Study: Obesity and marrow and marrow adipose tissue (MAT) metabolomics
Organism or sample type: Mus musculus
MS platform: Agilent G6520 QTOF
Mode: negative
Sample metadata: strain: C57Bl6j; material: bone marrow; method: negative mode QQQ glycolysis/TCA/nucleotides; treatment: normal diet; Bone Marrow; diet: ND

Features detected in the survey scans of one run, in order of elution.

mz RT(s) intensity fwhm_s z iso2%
638.944 527 1.0e3 19 - -
156.965 528 1.6e3 75 - -
770.709 528 1.6e3 45 - -
812.696 528 1.6e3 60 - -
646.877 528 1.5e3 13 - -
494.907 528 1.4e3 13 - -
1024.622 528 1.3e3 27 - -
1044.597 528 1.2e3 10 - -
1040.602 528 1.2e3 26 - -
807.680 528 1.1e3 6 - -
1086.604 528 1.1e3 42 - -
509.019 529 1.7e3 48 - -
686.789 529 1.3e3 14 - -
1030.624 529 1.3e3 54 - -
518.864 529 1.2e3 73 - -
1100.579 529 1.2e3 29 - -
255.110 529 1.2e3 16 - -
976.623 529 1.1e3 42 - -
888.661 529 1.1e3 12 - -
435.957 529 1.0e3 19 - -
434.868 530 4.2e3 173 - -
614.894 530 1.1e3 7 - -
245.045 531 4.4e3 16 - -
622.797 531 2.1e3 9 - -
874.682 531 1.9e3 10 - -
1072.604 531 1.0e3 8 - -
918.656 531 1.0e3 12 - -
456.841 531 1.0e3 41 - -
941.645 531 1.0e3 12 - -
620.823 531 1.0e3 8 - -
956.664 531 1.0e3 36 - -
1047.615 532 1.2e3 30 - -
786.703 532 1.2e3 12 - -
1156.544 532 1.1e3 22 - -
850.719 532 1.1e3 12 - -
980.638 533 1.8e3 96 - -
818.711 533 1.5e3 20 - -
932.661 533 1.4e3 30 - -
662.818 533 1.4e3 13 - -
970.660 533 1.0e3 13 - -
720.719 534 1.8e3 7 - -
712.751 534 1.7e3 36 - -
329.990 534 1.7e3 114 - -
664.748 534 1.5e3 12 - -
1164.541 534 1.2e3 27 - -
952.613 534 1.2e3 19 - -
812.685 534 1.2e3 7 - -
870.655 534 1.1e3 18 - -
1022.636 534 1.1e3 38 - -
858.720 535 2.0e3 53 - -
894.639 535 1.7e3 8 - -
590.942 535 1.2e3 7 - -
936.638 535 1.1e3 27 - -
550.784 535 1.0e3 38 - -
768.713 536 1.8e3 11 - -
792.762 536 1.3e3 19 - -
777.713 536 1.1e3 35 - -
1002.619 536 1.0e3 13 - -
574.823 537 1.6e3 20 - -
614.766 537 1.3e3 7 - -
542.828 537 1.3e3 33 - -
1040.610 537 1.2e3 11 - -
576.905 537 1.0e3 7 - -
876.670 538 1.4e3 16 - -
934.637 538 1.4e3 66 - -
952.601 538 1.1e3 5 - -
890.654 538 1.1e3 14 - -
837.673 538 1.0e3 32 - -
722.712 539 1.5e3 12 - -
752.767 539 1.4e3 9 - -
1134.593 539 1.1e3 25 - -
220.921 540 2.1e3 85 - -
412.821 540 1.8e3 68 - -
830.677 540 1.2e3 36 - -
550.861 540 1.2e3 30 - -
306.028 540 1.1e3 30 - -
1108.584 540 1.1e3 12 - -
732.728 540 1.1e3 10 - -
1070.633 540 1.1e3 11 - -
772.712 540 1.0e3 18 - -
614.984 541 1.4e3 48 - -
704.795 541 1.2e3 6 - -
411.995 541 1.2e3 9 - -
656.996 541 1.1e3 25 - -
600.785 542 1.3e3 58 - -
898.694 542 1.0e3 31 - -
566.789 543 1.4e3 26 - -
846.641 543 1.4e3 18 - -
638.825 543 1.1e3 17 - -
598.866 544 2.1e3 23 - -
1058.574 544 1.2e3 62 - -
404.889 544 1.2e3 90 - -
94.979 544 1.0e3 63 - -
628.829 545 1.9e3 39 - -
712.747 545 1.5e3 34 - -
850.705 545 1.2e3 27 - -
848.665 545 1.1e3 14 - -
1086.594 545 1.1e3 35 - -
694.790 545 1.1e3 7 - -
460.829 546 1.4e3 19 - -
402.891 547 2.0e3 127 - -
247.986 547 1.6e3 92 - -
614.744 547 1.3e3 7 - -
786.701 547 1.2e3 7 - -
686.861 547 1.2e3 11 - -
938.632 547 1.2e3 5 - -
638.946 547 1.1e3 43 - -
740.687 547 1.1e3 8 - -
195.083 547 1.0e3 11 - -
231.064 548 1.8e3 107 - -
508.855 548 1.5e3 45 - -
952.613 548 1.3e3 13 - -
494.822 549 1.6e3 53 - -
828.675 549 1.4e3 34 - -
492.826 549 2.5e3 185 - -
874.677 549 1.8e3 39 - -
892.657 549 1.7e3 35 - -
894.647 549 1.6e3 33 - -
664.749 549 1.5e3 21 - -
860.686 549 1.1e3 8 - -
788.680 550 1.8e3 53 - -
452.895 550 1.5e3 109 - -
198.971 551 2.4e3 151 - -
622.824 551 2.0e3 42 - -
682.711 551 1.6e3 28 - -
346.847 551 1.5e3 11 - -
982.632 551 1.4e3 62 - -
844.656 551 1.1e3 8 - -
672.759 551 1.1e3 17 - -
738.684 551 1.1e3 7 - -
966.638 551 1.0e3 23 - -
1104.577 552 1.1e3 68 - -
648.795 552 1.1e3 36 - -
1038.604 552 1.0e3 33 - -
469.028 553 2.2e3 38 - -
426.855 553 2.1e3 82 - -
704.755 553 1.5e3 33 - -
484.892 553 1.4e3 50 - -
606.781 553 1.3e3 7 - -
534.819 553 1.3e3 56 - -
932.649 554 1.2e3 27 - -
686.793 554 1.2e3 12 - -
670.834 554 1.1e3 11 - -
1156.536 554 1.1e3 29 - -
576.753 555 1.9e3 11 - -
722.706 555 1.9e3 9 - -
778.706 555 1.6e3 12 - -
952.598 555 1.5e3 7 - -
744.755 555 1.1e3 11 - -
534.886 555 1.0e3 13 - -
526.746 555 1.0e3 17 - -
844.643 556 1.5e3 43 - -
156.965 556 1.5e3 127 - -
740.676 556 1.3e3 11 - -
720.718 557 1.9e3 31 - -
838.660 557 1.2e3 23 - -
886.658 557 1.1e3 21 - -
922.667 558 1.6e3 39 - -
550.783 558 1.4e3 54 - -
826.694 558 1.4e3 27 - -
895.635 558 1.1e3 15 - -
568.732 558 1.1e3 14 - -
884.658 559 1.4e3 38 - -
550.861 559 1.3e3 31 - -
950.626 559 1.1e3 34 - -
255.109 560 1.6e3 93 - -
452.890 560 1.3e3 22 - -
860.681 560 1.1e3 7 - -
552.785 560 1.1e3 6 - -
346.931 561 2.0e3 65 - -
322.888 561 1.6e3 214 - -
514.798 561 1.2e3 81 - -
640.787 561 1.2e3 12 - -
173.105 562 5.5e3 114 - -
768.712 562 1.6e3 10 - -
558.780 562 1.5e3 89 - -
758.730 562 1.2e3 16 - -
238.964 562 1.1e3 12 - -
732.703 562 1.1e3 11 - -
195.052 562 1.0e3 18 - -
354.862 563 1.9e3 84 - -
470.858 563 1.5e3 126 - -
518.861 563 1.2e3 32 - -
884.669 563 1.1e3 10 - -
402.974 564 1.7e3 10 - -
682.716 564 1.7e3 19 - -
244.967 564 1.4e3 20 - -
532.820 564 1.4e3 99 - -
812.685 564 1.0e3 20 - -
680.776 564 1.0e3 9 - -
846.639 565 1.5e3 15 - -
296.928 565 1.1e3 65 - -
556.851 566 1.5e3 28 - -
322.968 566 1.3e3 20 - -
896.633 566 1.2e3 35 - -
552.774 566 1.2e3 10 - -
830.667 566 1.1e3 45 - -
632.707 566 1.1e3 8 - -
942.638 567 1.3e3 15 - -
844.654 567 1.2e3 19 1 -
606.789 567 1.2e3 13 - -
864.699 567 1.2e3 25 - -
244.964 567 1.1e3 16 - -
786.689 568 1.5e3 96 - -
718.761 569 2.0e3 13 - -
598.790 569 1.9e3 94 - -
566.777 569 1.5e3 27 - -
469.095 569 1.1e3 12 - -
698.733 569 1.0e3 11 - -
616.742 570 1.7e3 19 - -
894.641 570 1.6e3 52 - -
740.680 570 1.5e3 37 - -
952.605 570 1.3e3 43 - -
470.943 570 1.1e3 34 - -
886.642 570 1.1e3 35 - -
364.814 571 1.6e3 50 - -
876.673 571 1.3e3 55 - -
640.788 571 1.1e3 22 - -
486.889 571 1.0e3 67 - -
468.864 572 2.3e3 8 - -
838.655 572 1.1e3 16 - -
320.891 573 2.3e3 213 - -
722.712 573 1.6e3 27 - -
600.786 573 1.3e3 8 - -
828.670 573 1.3e3 40 - -
241.219 573 1.3e3 249 - -
475.271 573 1.1e3 5 - -
1001.585 573 1.0e3 5 - -
604.795 574 2.2e3 11 - -
722.707 574 1.8e3 96 - -
402.979 574 1.7e3 15 - -
598.857 575 1.4e3 6 - -
732.691 575 1.0e3 17 - -
788.676 576 1.8e3 54 - -
486.813 576 1.3e3 52 - -
303.236 576 1.1e3 49 - -
461.253 577 3.0e3 7 2 -
462.767 577 2.6e3 15 2 -
462.257 577 2.6e3 9 - -
574.751 577 2.3e3 52 - -
768.717 577 2.1e3 80 - -
664.746 577 1.7e3 7 - -
846.637 577 1.6e3 8 1 -
428.936 577 1.5e3 7 - -
552.780 577 1.4e3 17 - -
778.700 577 1.4e3 20 - -
672.745 577 1.1e3 13 - -
614.745 578 1.8e3 32 - -
616.740 578 1.4e3 17 - -
247.987 578 1.3e3 59 - -
386.862 579 2.7e3 213 - -
664.753 579 1.6e3 18 - -
632.713 579 1.3e3 13 - -
157.012 579 1.3e3 12 - -
484.896 579 1.1e3 11 - -
720.711 580 1.8e3 12 - -
556.946 580 1.4e3 25 - -
152.940 580 1.2e3 84 - -
846.652 580 1.1e3 6 - -
192.991 581 1.6e3 8 - -
116.073 582 3.2e3 360 - -
460.818 582 1.7e3 20 - -
634.708 582 1.4e3 32 - -
574.819 582 1.3e3 26 - -
364.895 582 1.3e3 67 - -
381.087 582 1.2e3 10 - -
238.965 582 1.1e3 9 - -
468.861 583 1.9e3 27 - -
682.719 583 1.7e3 11 - -
818.701 583 1.1e3 15 - -
174.042 584 2.5e3 7 - -
205.084 584 1.6e3 33 - -
444.821 584 1.5e3 82 - -
294.112 584 1.3e3 16 - -
224.936 585 2.6e3 207 - -
227.203 585 1.9e3 281 - -
446.818 585 1.3e3 137 - -
322.971 585 1.2e3 13 - -
484.818 585 1.0e3 19 - -
716.692 585 1.0e3 10 - -
444.901 585 1.0e3 17 - -
526.744 586 1.5e3 105 - -
874.669 586 1.3e3 6 - -
303.233 586 1.3e3 20 - -
636.708 586 1.0e3 13 - -
532.900 587 1.6e3 20 - -
294.116 587 1.5e3 8 - -
174.037 588 2.1e3 4 - -
165.041 588 2.0e3 8 - -
388.860 588 1.9e3 209 - -
826.681 588 1.4e3 52 - -
638.787 588 1.1e3 20 - -
932.645 588 1.1e3 55 - -
586.702 588 1.0e3 53 - -
256.238 589 4.0e3 357 - -
738.681 589 1.3e3 5 - -
145.016 590 4.0e3 8 - -
680.718 590 1.9e3 152 - -
370.897 590 1.8e3 18 - -
145.058 590 1.1e3 15 - -
176.985 591 4.5e3 207 - -
682.713 591 1.9e3 40 - -
370.893 591 1.7e3 10 - -
980.645 591 1.2e3 36 - -
426.855 592 2.4e3 119 - -
670.767 592 2.0e3 62 - -
874.680 592 1.5e3 52 - -
712.749 592 1.3e3 21 - -
500.821 592 1.2e3 17 - -
628.830 592 1.2e3 12 - -
437.078 593 4.1e3 43 - -
728.723 593 2.7e3 74 1 -
354.863 593 2.6e3 85 - -
346.937 593 1.3e3 5 - -
864.716 593 1.2e3 32 - -
922.671 593 1.1e3 29 - -
892.659 593 1.1e3 12 - -
498.823 594 3.4e3 167 - -
604.788 594 2.9e3 16 - -
164.979 594 2.3e3 209 - -
770.718 594 1.4e3 23 - -
672.736 594 1.2e3 21 - -
522.868 595 1.6e3 42 - -
606.787 595 1.3e3 41 - -
628.834 595 1.2e3 15 - -
1106.568 595 1.0e3 20 - -
697.495 596 5.4e3 12 1 16
268.927 596 3.7e3 73 - -
506.836 596 3.1e3 60 - -
498.899 596 1.7e3 25 - -
566.787 596 1.6e3 12 - -
600.791 596 1.4e3 4 - -
96.923 596 1.2e3 84 - -
818.718 596 1.1e3 38 - -
718.765 597 2.4e3 33 - -
930.695 597 1.4e3 29 - -
131.083 597 1.4e3 120 - -
436.081 597 1.1e3 60 - -
632.709 597 1.1e3 13 - -
858.719 597 1.0e3 23 - -
752.768 597 1.0e3 12 - -
415.187 598 2.3e3 15 1 -
330.901 598 2.2e3 197 - -
348.243 598 1.7e3 11 2 -
758.757 598 1.6e3 21 - -
500.827 598 1.4e3 10 - -
179.058 598 1.4e3 15 - -
161.057 598 1.3e3 33 - -
130.051 598 1.2e3 55 - -
838.673 598 1.1e3 20 - -
542.824 598 1.1e3 11 - -
622.756 599 2.8e3 62 - -
604.792 599 2.7e3 59 - -
440.865 599 2.4e3 52 - -
191.068 599 1.9e3 38 - -
616.750 599 1.7e3 18 - -
282.254 599 1.6e3 174 - -
508.849 599 1.4e3 12 - -
876.683 599 1.2e3 19 - -
452.815 600 2.2e3 166 - -
135.035 601 1.1e3 11 - -
376.909 602 5.3e3 159 - -
564.796 602 3.4e3 137 - -
540.912 602 1.3e3 31 - -
334.130 602 1.1e3 24 - -
334.899 603 5.1e3 66 - -
248.897 603 3.2e3 55 - -
558.782 603 1.9e3 99 - -
370.895 603 1.7e3 53 - -
550.787 603 1.3e3 44 - -
280.237 603 1.0e3 40 - -
942.638 603 1.0e3 11 - -
556.786 604 2.8e3 180 - -
518.786 604 2.6e3 109 - -
622.762 604 2.3e3 36 - -
624.752 604 1.9e3 113 - -
566.781 604 1.7e3 21 - -
165.042 604 1.7e3 11 - -
494.823 604 1.3e3 14 - -
336.064 605 4.7e3 12 - -
410.824 605 4.0e3 165 - -
574.756 605 2.6e3 29 - -
470.860 605 1.1e3 7 - -
472.776 605 1.0e3 61 - -
368.896 606 4.5e3 177 - -
400.871 606 4.1e3 64 - -
468.784 606 2.6e3 145 - -
576.746 606 2.4e3 110 - -
664.758 606 1.6e3 19 - -
392.859 607 4.9e3 79 - -
294.906 607 4.5e3 60 - -
458.830 607 4.4e3 163 - -
344.852 607 4.0e3 140 - -
516.791 607 3.8e3 177 - -
450.818 607 3.7e3 134 - -
662.752 607 3.2e3 178 - -
225.101 607 2.9e3 30 1 -
683.477 607 2.2e3 14 1 -
269.248 607 1.3e3 38 - -
614.747 608 2.1e3 15 - -
